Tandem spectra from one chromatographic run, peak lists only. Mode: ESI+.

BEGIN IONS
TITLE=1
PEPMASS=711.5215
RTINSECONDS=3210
177.2105 14
207.8552 5
221.2009 17
229.8348 11
251.7916 16
265.1083 16
282.1868 6
309.2614 14
313.3083 10
326.3714 5
341.8271 15
353.2852 7
357.3838 14
363.9285 21
385.7554 10
397.3457 6
407.9322 15
429.8067 5
471.8672 8
515.8477 6
540.0899 5
568.8491 9
569.6414 7
590.8504 42
591.6337 29
615.1270 6
658.9318 9
659.7811 13
680.9452 11
681.7679 6
692.6853 9
693.8271 16
694.7151 19
701.1692 23
702.2478 20
703.2267 100
END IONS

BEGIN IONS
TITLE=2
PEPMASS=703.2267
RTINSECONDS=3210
177.2286 16
221.1046 51
239.0000 12
251.8606 69
273.7146 19
295.6900 24
309.2394 12
311.3550 15
313.3902 18
341.7944 33
353.2965 14
357.2925 11
385.7440 18
388.2039 18
441.5337 10
450.9482 17
474.0001 10
476.5218 15
533.4360 10
568.9130 10
569.5419 27
582.6819 38
583.7565 10
590.9404 100
591.5707 41
637.1507 15
649.4665 13
650.3001 32
657.1302 9
659.7268 35
679.6143 20
681.0330 35
681.7011 15
691.5079 22
692.5714 46
698.2133 28
END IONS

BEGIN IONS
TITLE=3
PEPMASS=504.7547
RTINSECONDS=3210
133.1122 6
207.8605 4
221.1459 7
243.1216 4
249.2089 4
251.8622 6
271.0610 4
276.9707 12
291.3097 8
320.6582 4
333.9754 4
335.2249 5
355.7701 9
375.4225 4
378.1160 6
384.1914 14
385.2859 6
389.9086 5
399.6809 5
409.1388 30
409.8757 9
414.9026 39
416.0844 5
422.0592 3
424.3870 4
469.6831 4
485.2024 7
486.3971 5
487.3612 8
489.3909 4
492.2749 4
493.3659 100
496.7595 6
497.4067 7
499.0157 17
502.4974 37
END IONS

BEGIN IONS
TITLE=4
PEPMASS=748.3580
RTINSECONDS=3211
177.1710 9
221.2510 11
251.8665 11
265.2022 8
273.8121 13
282.2020 5
309.3399 7
317.7163 4
326.3661 5
341.4184 8
353.2615 5
355.7969 10
361.7393 4
378.0739 10
385.2796 12
399.7335 11
421.8365 8
465.7363 4
487.8767 4
591.1103 4
596.6618 4
605.3530 6
613.1578 40
614.0768 8
619.7775 5
685.8001 6
695.3110 12
696.4780 9
716.9476 5
717.6659 7
729.9046 7
731.0270 8
738.2459 17
739.2654 100
740.3619 13
745.6028 4
END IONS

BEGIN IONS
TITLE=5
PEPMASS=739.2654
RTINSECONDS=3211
177.0244 16
221.2424 27
229.7715 13
265.1428 9
279.1572 8
308.9774 17
317.8447 24
327.3224 11
333.9299 19
339.7556 20
344.2158 12
355.7941 33
378.1896 19
385.2825 16
399.8358 9
405.9102 10
421.7529 23
441.3190 9
443.8834 10
508.4227 11
529.3275 9
552.6199 13
559.9320 15
604.8204 19
605.6064 8
612.9359 100
613.6616 11
641.9510 26
649.3901 9
695.1744 27
696.3419 25
707.8766 10
717.0468 29
717.7613 12
723.6050 47
727.7918 12
END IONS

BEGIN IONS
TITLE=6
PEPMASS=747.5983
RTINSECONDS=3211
177.1886 26
221.1821 31
229.8043 22
243.3001 12
265.2371 21
273.8255 25
282.3007 14
295.7942 15
309.3253 15
326.3403 16
333.7457 11
341.4035 22
353.3218 15
355.9877 32
377.7257 23
378.4565 17
397.3183 10
399.8643 25
422.1812 14
493.8769 10
508.5663 9
515.7479 9
552.5944 10
604.3129 12
605.1681 10
613.1232 100
641.9000 9
695.2786 32
696.4704 19
716.9894 17
717.7425 22
730.1969 26
731.2053 15
738.3205 38
739.2505 95
740.3796 12
END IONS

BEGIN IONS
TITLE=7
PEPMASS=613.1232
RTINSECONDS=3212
177.1975 25
179.2252 7
221.2655 44
238.2118 17
243.2872 10
252.0336 56
267.2010 9
272.7286 18
273.7624 19
282.2843 13
283.0812 15
295.0424 10
295.9799 45
309.3644 19
317.8578 6
327.2509 15
353.1138 19
360.9612 7
361.8945 6
397.4848 18
432.9720 12
451.4259 12
472.4881 6
483.7881 5
502.9717 7
515.1145 20
525.5184 13
538.9945 7
559.7243 10
560.4857 15
561.6100 12
582.3886 8
591.0646 44
591.8635 12
604.6141 100
605.4268 9
END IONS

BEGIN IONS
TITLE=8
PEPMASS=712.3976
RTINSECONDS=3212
177.1543 6
207.8116 5
221.1553 14
251.8758 7
265.2097 8
282.2655 4
295.7391 7
309.1664 5
313.3350 7
317.6608 6
319.9954 5
341.9955 9
353.2192 7
357.3320 7
363.7593 9
386.0098 10
407.7046 3
450.4925 4
515.9496 5
524.4955 3
568.7080 4
582.1423 3
583.6710 3
591.1454 35
592.0241 8
659.3693 12
672.5310 3
681.1762 8
692.9293 5
693.8293 10
694.5300 12
695.2778 5
696.4382 5
701.8984 19
703.1563 100
703.8484 43
END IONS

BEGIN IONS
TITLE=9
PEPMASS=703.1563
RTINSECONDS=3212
229.8236 19
243.3087 12
273.9203 28
282.3420 15
309.3013 15
313.3913 9
317.6687 10
326.3525 10
341.7453 37
342.7585 7
353.3387 8
357.2636 11
363.9456 22
386.0595 9
401.3183 7
407.8798 15
449.9592 7
481.2335 7
516.7145 10
525.6727 8
568.7072 17
582.4327 13
591.1257 100
592.1044 9
605.8500 9
612.6755 7
615.0855 9
652.5809 6
659.0382 16
659.8658 24
679.0806 12
679.6980 9
680.8923 20
681.6662 13
683.6744 9
693.2684 13
END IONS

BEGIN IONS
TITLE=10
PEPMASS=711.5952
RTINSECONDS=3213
177.1922 24
221.2502 21
243.1822 7
251.8621 22
265.1760 16
282.2726 11
295.8400 9
309.2830 14
313.1819 18
317.7499 10
319.9400 13
326.2911 10
341.8246 17
353.4266 10
357.2137 20
364.1093 24
385.8963 23
397.2633 8
408.0096 15
524.5628 8
568.7316 16
582.6279 10
590.8538 38
591.5989 43
649.9196 8
659.2272 22
681.2975 31
682.2208 7
692.9493 12
694.1631 38
695.2710 18
696.6266 8
701.0046 34
701.9887 30
703.0237 100
703.7300 52
END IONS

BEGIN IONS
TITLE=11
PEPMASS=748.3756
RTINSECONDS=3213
177.2025 11
199.2533 5
207.9123 4
221.1821 13
243.2041 4
251.8186 12
265.2235 9
273.7117 7
282.3000 5
295.8712 6
309.3079 10
326.1948 5
333.9609 6
341.2936 12
353.3336 10
355.7032 13
378.0222 16
385.2647 11
397.2858 5
399.8864 8
421.8640 7
582.0768 4
604.5637 5
613.1824 38
614.0106 7
642.7150 4
686.5930 5
695.2487 14
696.3190 7
717.0461 7
717.7101 8
729.9214 6
730.8748 9
738.2616 18
739.2621 100
740.3890 15
END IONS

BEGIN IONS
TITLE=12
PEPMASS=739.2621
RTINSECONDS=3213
221.2424 44
229.8197 16
282.3123 10
317.7265 11
326.3431 19
333.7830 29
341.3297 18
354.3726 9
355.7731 36
377.6577 36
378.2919 10
385.3468 32
397.1564 25
400.0588 23
400.7581 10
421.9000 19
443.7052 20
449.9324 13
487.8096 9
531.0134 12
553.8105 15
559.8239 19
604.0919 17
605.2294 16
613.1806 100
646.9427 16
648.9696 9
652.5816 19
686.0178 20
693.4807 10
695.1992 38
696.3788 10
705.7082 9
708.1913 14
717.2092 39
723.5605 42
END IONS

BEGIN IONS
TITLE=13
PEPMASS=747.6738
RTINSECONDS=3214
177.1163 20
207.8051 9
229.7863 19
243.2492 16
265.2389 22
273.8957 29
282.2558 11
295.7195 10
309.2217 19
333.6663 14
341.2524 21
353.3414 16
356.0325 28
377.7458 24
378.4637 9
385.3755 24
397.3462 9
399.9517 17
471.8730 8
552.6483 8
582.0555 8
596.5837 9
605.3044 8
613.1780 100
614.0876 22
663.9305 8
686.0009 13
695.1707 28
696.3697 19
717.2836 36
730.0484 11
730.8983 11
738.1924 35
739.0230 79
739.6680 50
740.6147 9
END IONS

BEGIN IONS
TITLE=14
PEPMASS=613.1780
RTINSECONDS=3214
133.1087 39
199.1849 37
221.1510 57
251.9436 55
252.8542 21
265.1915 52
267.1377 8
273.7723 100
282.2255 9
296.2512 25
309.1888 18
326.3359 11
344.3197 11
361.7856 22
383.2999 31
397.1150 9
415.7517 7
428.0020 28
441.2588 19
449.2857 21
485.7521 11
493.2920 13
503.5270 15
529.4379 15
547.2623 11
560.6975 42
569.2874 58
570.0355 16
571.0640 10
573.5824 7
582.5304 15
588.3513 7
590.8694 45
591.7060 22
604.5803 52
605.3776 23
END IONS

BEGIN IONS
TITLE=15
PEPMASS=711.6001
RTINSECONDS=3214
177.1282 19
199.2219 9
207.8423 12
221.1710 27
229.7820 20
251.8389 19
265.2180 28
273.8796 23
282.2573 10
296.0263 15
309.3512 18
313.3120 21
319.9626 14
326.3090 11
341.8759 24
353.2177 14
357.2683 20
363.9431 42
385.9954 23
397.2826 10
407.8924 24
568.8572 16
591.1210 86
592.0621 21
650.2890 13
659.2492 34
681.2042 23
692.4120 12
693.2742 28
694.2734 43
695.2620 14
696.4622 11
701.2267 65
702.3359 30
703.0665 100
703.7339 47
END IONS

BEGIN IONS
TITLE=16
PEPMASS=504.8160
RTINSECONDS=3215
207.8101 4
221.1870 5
251.7698 6
265.1573 4
273.7642 5
277.0988 10
291.3026 6
305.9471 6
320.6627 8
335.3432 3
350.2347 4
356.0067 6
378.0006 8
384.1609 10
385.3138 5
390.1694 4
399.8605 4
405.0629 5
409.1737 40
409.9375 9
415.0038 44
419.2899 4
421.6980 3
424.4417 3
476.2427 3
484.4512 4
485.5622 3
487.3582 5
488.2383 3
489.3951 3
493.3117 100
494.7233 7
497.1604 10
498.2637 7
498.9027 19
502.4626 31
END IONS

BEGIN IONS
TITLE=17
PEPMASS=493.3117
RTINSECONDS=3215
133.1767 4
177.2160 7
221.2753 18
222.1655 3
243.2632 16
251.9456 3
270.9225 11
287.1470 6
287.8813 3
315.0604 16
325.3667 4
329.9363 2
330.7830 5
333.9793 6
340.2058 2
344.2881 7
345.0370 2
345.9800 3
369.9539 4
373.6788 3
377.6847 5
385.2756 6
400.1607 11
403.8906 3
406.9396 2
409.2379 100
410.1283 8
430.2310 2
435.3241 2
444.2867 3
457.9036 6
459.2777 4
459.9756 5
473.0117 4
481.5701 7
487.3374 3
END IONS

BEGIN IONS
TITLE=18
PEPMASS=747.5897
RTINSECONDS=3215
221.2465 50
223.1160 12
229.8779 33
251.8152 44
265.2748 36
273.7882 31
282.2384 21
295.7016 20
326.3440 14
333.7583 25
353.2988 20
355.9130 57
377.6577 34
378.4554 22
385.3937 41
400.0933 23
421.7221 17
493.6947 17
508.3093 16
515.8829 13
537.7007 23
576.1686 13
596.5861 13
597.7170 13
612.9453 100
613.6872 72
640.6638 12
642.0720 23
686.1554 18
694.7555 25
695.6583 34
717.2788 53
730.3987 21
738.0058 41
738.9953 95
739.7772 49
END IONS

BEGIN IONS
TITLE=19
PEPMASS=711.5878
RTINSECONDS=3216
177.1711 10
221.2313 21
229.7927 9
265.2738 13
273.8982 16
282.2891 7
313.2979 12
317.7862 7
319.9053 9
326.3737 7
339.8204 5
341.9185 19
353.3088 9
357.3834 14
364.0148 16
385.9301 15
407.7684 9
451.9322 5
515.8238 5
524.6445 5
568.8799 7
591.1805 59
592.0892 10
650.6928 6
659.2023 13
660.1720 6
680.9803 8
681.7427 12
691.6891 5
692.6909 12
693.8479 28
694.8989 20
700.8829 28
701.8676 28
703.2407 100
704.2164 11
END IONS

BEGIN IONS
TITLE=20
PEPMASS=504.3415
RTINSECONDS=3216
177.2238 8
229.7632 9
243.2004 7
249.0230 7
251.8198 10
265.3318 6
273.7027 13
277.2136 18
291.2292 13
300.7388 6
315.2146 8
320.6978 10
333.7391 5
341.3876 6
349.9872 6
355.9832 12
377.9631 10
384.1681 21
385.3449 8
390.0011 8
399.7556 10
405.1715 5
409.1981 100
410.3831 7
414.8982 68
421.9435 7
424.4974 6
459.1426 8
469.8069 7
476.5282 6
484.4040 11
487.2704 12
493.0000 86
495.1570 7
498.6089 9
502.4170 47
END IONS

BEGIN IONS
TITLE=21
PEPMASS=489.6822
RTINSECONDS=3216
151.1292 1
235.0772 3
273.8147 2
277.1399 24
278.1819 2
394.2851 2
400.0975 2
437.0373 1
455.2429 1
470.4063 2
471.4030 4
473.5556 4
477.4798 2
478.7462 2
479.6784 1
481.0443 100
482.0540 11
487.2679 1
END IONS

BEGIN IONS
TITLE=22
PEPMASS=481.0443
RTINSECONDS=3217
133.1088 9
177.1283 7
221.1925 14
221.9796 2
229.7769 12
243.2061 4
251.7615 18
266.2675 2
273.7474 11
295.8039 6
309.2292 2
316.8738 1
317.7387 2
338.8178 2
339.7037 2
353.2095 3
361.7870 1
375.0923 1
396.9652 2
406.4889 3
415.2067 4
428.3909 6
429.1496 2
434.9144 1
437.0395 10
437.9510 1
450.3448 2
450.9714 1
458.8958 7
459.8916 2
463.2120 1
472.4911 100
END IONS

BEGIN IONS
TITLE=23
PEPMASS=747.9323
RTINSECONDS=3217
177.2120 15
221.1161 20
265.1572 12
273.7999 16
282.2660 11
309.2787 13
317.7883 7
326.2939 9
333.8302 7
341.2484 15
353.2870 10
355.7391 16
377.7717 18
385.1901 19
397.2697 9
399.7548 7
400.4589 9
421.9084 7
443.6704 8
493.8284 7
552.6064 6
604.3329 8
613.1447 53
614.1496 7
649.4377 6
694.9710 9
695.7715 18
716.9928 14
717.9363 12
729.6437 8
730.6733 10
737.8975 12
738.5422 24
739.3409 100
740.7747 6
745.5945 6
END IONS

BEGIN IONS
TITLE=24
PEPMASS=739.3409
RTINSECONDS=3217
229.7906 27
238.1280 7
265.2559 11
296.2587 8
308.8982 10
327.2993 11
331.3022 12
353.1940 22
371.4349 9
399.7041 15
465.4919 13
487.8762 11
492.9493 8
515.9214 15
516.6912 7
530.7399 9
541.0974 7
554.6149 10
574.9773 12
591.3798 7
607.0296 17
613.0125 100
635.5750 9
641.7162 21
649.4064 7
652.5936 14
672.2488 17
673.2546 15
684.9175 8
686.2437 7
691.5082 6
694.5163 17
716.1280 8
717.1365 11
717.7943 19
723.6077 25
END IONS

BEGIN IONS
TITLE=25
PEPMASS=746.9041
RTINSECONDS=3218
177.2074 19
199.1730 10
229.8510 17
265.1826 13
273.7808 18
282.3056 12
295.2574 9
295.9556 12
309.3663 17
317.6938 11
326.2836 9
334.0043 12
339.6801 8
353.3014 11
355.8115 19
378.0228 23
385.2849 20
399.7266 21
421.8961 13
515.9667 8
560.0513 7
596.6862 7
604.2231 11
605.2740 7
613.2524 100
649.1904 7
685.8286 7
694.8087 9
695.4091 18
717.0989 20
717.9308 7
723.5638 10
729.8980 11
730.8518 15
738.2828 16
739.2095 21
END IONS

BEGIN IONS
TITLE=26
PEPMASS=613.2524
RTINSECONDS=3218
175.0644 7
185.8000 9
229.7834 47
240.2383 4
250.8049 8
251.8498 9
263.0264 2
273.7815 35
296.0800 14
309.3744 25
328.3207 5
340.3239 3
345.3754 3
353.2536 16
361.7654 18
371.1549 9
372.3954 2
415.0226 3
419.3202 15
450.0110 25
471.0855 11
476.8092 6
481.5070 15
493.5049 15
504.1172 4
516.5499 21
538.2208 10
547.3215 20
551.3171 19
560.1816 37
568.8975 17
569.5519 38
583.6926 8
591.0975 100
604.4298 35
606.2125 5
END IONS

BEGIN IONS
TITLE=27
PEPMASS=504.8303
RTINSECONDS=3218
207.7600 4
229.8173 6
243.0555 3
249.0883 3
265.2336 4
273.9131 4
277.3232 6
300.2289 3
305.8478 4
315.0839 3
320.8418 10
335.3193 6
341.2959 3
350.0399 6
355.7133 6
375.9549 3
378.1404 8
384.2578 11
385.3163 5
390.2491 4
404.7438 5
409.2182 48
410.4070 5
414.8538 49
424.4221 3
484.1999 4
485.2612 4
487.5043 8
492.4596 9
493.4040 100
494.8255 5
497.0365 10
498.2079 16
498.9608 19
502.4240 29
503.2908 6
END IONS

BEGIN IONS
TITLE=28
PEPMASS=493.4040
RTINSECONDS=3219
133.1266 3
177.1461 10
221.1398 16
252.9507 2
256.3132 16
271.0257 10
285.8195 14
295.7338 2
298.3119 2
309.0373 2
314.8096 8
333.7958 3
340.4211 2
355.8946 8
359.3310 4
370.4588 3
373.7321 2
377.7901 4
378.7879 3
388.3514 2
394.3800 2
398.9581 4
399.9429 7
403.6599 2
409.3837 100
414.4375 2
415.1460 2
421.7968 2
441.4984 2
457.2681 2
458.9490 4
459.6533 2
480.1368 2
481.0034 11
481.7228 2
485.2538 2
END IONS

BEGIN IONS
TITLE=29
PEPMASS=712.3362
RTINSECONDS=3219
177.1357 6
221.1803 10
265.1650 7
273.8271 8
282.2968 3
295.6992 5
309.2604 5
313.3241 7
319.7908 4
326.3468 4
341.9467 10
353.1516 4
357.3405 5
363.8260 6
364.4370 4
385.8684 10
407.8648 5
524.6624 3
568.8592 6
569.5524 4
582.2700 3
590.9330 16
591.6319 12
636.9664 4
650.0535 5
658.9823 5
659.5849 4
680.9910 5
681.7813 6
692.7898 10
693.8599 15
694.7234 18
701.3471 24
702.2905 17
703.2038 100
704.3378 12
END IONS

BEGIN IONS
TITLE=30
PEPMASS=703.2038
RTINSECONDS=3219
221.1569 21
229.8405 29
251.7786 20
265.2796 49
273.9047 34
282.1349 20
294.7027 12
309.3085 18
313.2560 13
319.8572 26
326.3656 18
340.7250 13
341.9016 15
353.2764 16
357.2683 20
362.0552 11
363.9835 33
384.3316 33
397.3720 21
407.0367 13
441.4211 11
450.1868 17
471.9431 15
524.7575 22
560.2185 13
568.7782 24
569.8294 30
591.1546 100
592.2360 14
656.7126 13
659.0399 16
679.3407 12
680.7495 16
681.5801 14
692.2411 10
693.5181 11
END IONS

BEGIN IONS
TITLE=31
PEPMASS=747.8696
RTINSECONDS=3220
177.2282 17
221.2099 26
251.8871 21
265.1662 12
282.2284 9
295.7169 14
309.2287 13
317.7216 8
326.2528 7
327.3540 6
334.0160 11
341.3542 16
353.2458 9
355.7219 18
378.0189 25
385.2061 19
397.2830 7
400.2901 9
422.0067 9
516.0204 7
596.7009 8
604.0565 9
605.0276 8
613.2001 81
614.2374 16
640.7297 6
641.8720 7
694.1870 9
695.2684 26
716.8266 22
717.8251 20
729.9778 9
730.8054 12
738.1982 57
739.2808 100
740.3674 13
END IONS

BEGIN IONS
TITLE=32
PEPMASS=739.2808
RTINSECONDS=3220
199.0122 10
207.8296 30
221.2120 23
251.8872 21
273.8102 20
294.7430 7
295.7336 9
309.3075 13
332.8546 13
341.3693 17
353.3439 8
355.8027 17
361.0249 8
377.7443 23
385.3450 15
415.7126 9
420.9171 8
441.3539 7
508.7215 10
537.9137 11
569.0466 11
573.5401 10
575.1336 18
583.0314 14
604.4128 10
608.5949 10
613.1411 100
614.7471 10
619.5944 8
628.2676 7
694.9655 28
696.2951 21
716.9709 12
717.7972 14
723.5515 55
728.2303 8
END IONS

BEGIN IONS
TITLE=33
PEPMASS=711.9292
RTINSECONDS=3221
177.1906 9
199.2254 5
221.1741 11
265.2813 9
273.8393 10
313.3271 7
317.6619 4
319.7547 4
326.2646 5
342.0124 10
353.4142 7
357.3634 7
364.1008 9
385.9733 11
397.3652 5
407.8542 8
450.0786 4
568.8718 9
569.6119 4
591.1182 37
592.0668 6
615.1089 6
649.9067 4
659.1786 16
680.9593 13
681.8250 6
692.2120 11
693.2811 14
694.0434 18
694.7428 22
695.6628 4
696.5689 4
700.9250 27
701.8397 33
703.2120 100
704.1920 7
END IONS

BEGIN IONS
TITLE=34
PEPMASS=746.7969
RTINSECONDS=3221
207.8946 12
221.2088 29
229.8117 25
265.2048 18
282.2504 9
309.3242 21
317.8666 8
326.3909 14
333.9658 10
341.3377 18
353.2916 12
356.3296 12
377.8936 18
385.3589 18
397.4256 11
400.4675 9
421.9722 9
493.7835 9
552.6428 9
553.7859 8
591.1334 8
596.5964 8
605.2410 12
613.1252 100
614.0663 10
673.3580 9
685.9934 8
694.0905 12
695.1053 16
695.8311 12
716.9233 21
717.7242 17
729.7194 16
730.5026 8
738.1124 46
739.3056 30
END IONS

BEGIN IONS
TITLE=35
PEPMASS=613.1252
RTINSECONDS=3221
133.0431 39
175.2206 4
186.0273 6
221.2118 43
222.0808 4
229.7816 63
238.2402 9
240.1576 4
251.8411 21
265.3041 20
273.9406 73
309.1064 23
310.1194 10
344.3955 9
353.3298 21
371.0051 5
373.9589 5
383.8291 18
388.1309 4
397.7020 17
415.2912 3
427.1561 16
428.3424 13
476.5113 5
483.1056 2
529.2533 10
560.4635 18
569.0742 64
569.6837 6
573.5151 7
582.7002 3
591.3271 100
592.9033 4
595.4001 8
597.0246 13
604.7476 50
END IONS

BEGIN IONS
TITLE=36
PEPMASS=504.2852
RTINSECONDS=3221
133.1356 6
221.1519 5
243.2971 6
249.0844 4
251.8014 10
265.2577 3
277.1089 14
291.3287 10
295.9272 5
315.0511 4
320.6912 8
333.7592 3
335.2192 4
356.0195 9
377.7797 6
384.2317 15
385.2651 4
399.8288 6
404.3394 4
409.0728 54
409.9442 13
414.9175 52
421.8683 5
433.9870 3
469.4499 5
484.4158 8
485.3273 4
486.4390 3
487.2746 4
492.4528 15
493.2592 100
494.4613 7
496.7320 4
497.9846 4
498.9623 4
502.4798 26
END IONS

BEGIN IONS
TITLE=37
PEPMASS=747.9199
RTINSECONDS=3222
177.1573 17
199.2241 9
221.1321 29
243.2357 11
265.1833 19
273.1648 12
273.8677 17
309.2722 14
317.7461 16
326.2943 12
333.9076 8
341.2334 24
353.3209 12
356.0563 28
377.9289 23
385.3906 15
399.8906 17
421.6545 14
443.7991 8
515.7863 11
538.0142 17
560.2021 13
590.7903 10
596.7724 9
604.3906 13
612.9055 67
613.6610 45
619.9450 9
686.0518 9
694.8024 21
695.6713 14
717.2977 20
730.0504 12
738.2928 100
739.0276 70
739.7772 43
END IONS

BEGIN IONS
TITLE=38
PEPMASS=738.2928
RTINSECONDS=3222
175.1670 11
221.1729 40
267.2468 13
273.7254 12
282.0693 18
294.7744 14
295.7647 15
317.7013 13
324.0015 13
326.2244 17
353.2515 12
354.9749 32
362.3461 13
377.3288 24
377.9791 13
383.3923 31
398.9990 21
415.3652 11
425.4186 10
427.4214 15
476.5753 12
506.5964 20
515.9257 10
538.2812 36
547.4188 14
559.8431 28
596.6985 15
597.7985 13
605.0190 14
605.7255 26
613.1574 100
640.9016 10
672.9659 33
685.1190 12
694.0595 24
717.0353 95
END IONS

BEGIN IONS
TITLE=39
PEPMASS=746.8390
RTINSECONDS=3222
177.1383 31
221.2218 52
229.8188 35
251.7516 41
265.1290 27
273.8753 35
282.3340 20
309.3185 24
317.8149 13
326.3956 19
341.4198 32
353.2601 17
356.0087 28
377.7426 30
378.4205 19
383.6857 12
385.2167 34
397.3187 15
398.6730 10
399.8818 31
508.4905 11
515.8380 14
559.9587 13
604.5958 17
605.6542 16
612.9368 100
613.6094 67
640.7880 10
642.1085 11
694.1358 12
695.0782 27
717.3809 58
723.4721 12
730.1509 18
738.2021 53
739.2943 34
END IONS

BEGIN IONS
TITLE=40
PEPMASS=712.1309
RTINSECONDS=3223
177.1907 11
221.2123 19
229.7501 13
265.2478 14
273.8259 10
282.3451 7
295.8797 11
309.2603 11
313.3303 10
317.8768 10
341.7035 13
353.2783 9
357.1730 13
361.8552 9
364.0397 16
385.7191 6
386.4078 7
397.4086 8
406.0512 6
568.8522 15
591.1590 47
592.0488 9
615.2425 9
659.0005 12
659.7151 9
680.9107 10
681.6110 11
692.2626 16
693.2382 22
694.0217 29
694.6739 45
701.0157 55
701.8287 60
703.0929 100
703.7161 41
709.5705 7
END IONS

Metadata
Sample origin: Halalkaliarchaeum desulfuricum
Acquired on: LTQ XL
Study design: Intact polar lipids of halo(alkali)philic archaea from hypersaline lakes were profiled, one run per strain. The design is a survey of lipid composition across species, with no experimental treatment.
Sample: material: archaeal biomass lipid extract; setting: hypersaline lake isolate
Dataset: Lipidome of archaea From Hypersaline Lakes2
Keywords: amylolytic natronoarchaea, sulfur-respiring haloarchaea, hypersaline lakes, lipids, archaea
MassIVE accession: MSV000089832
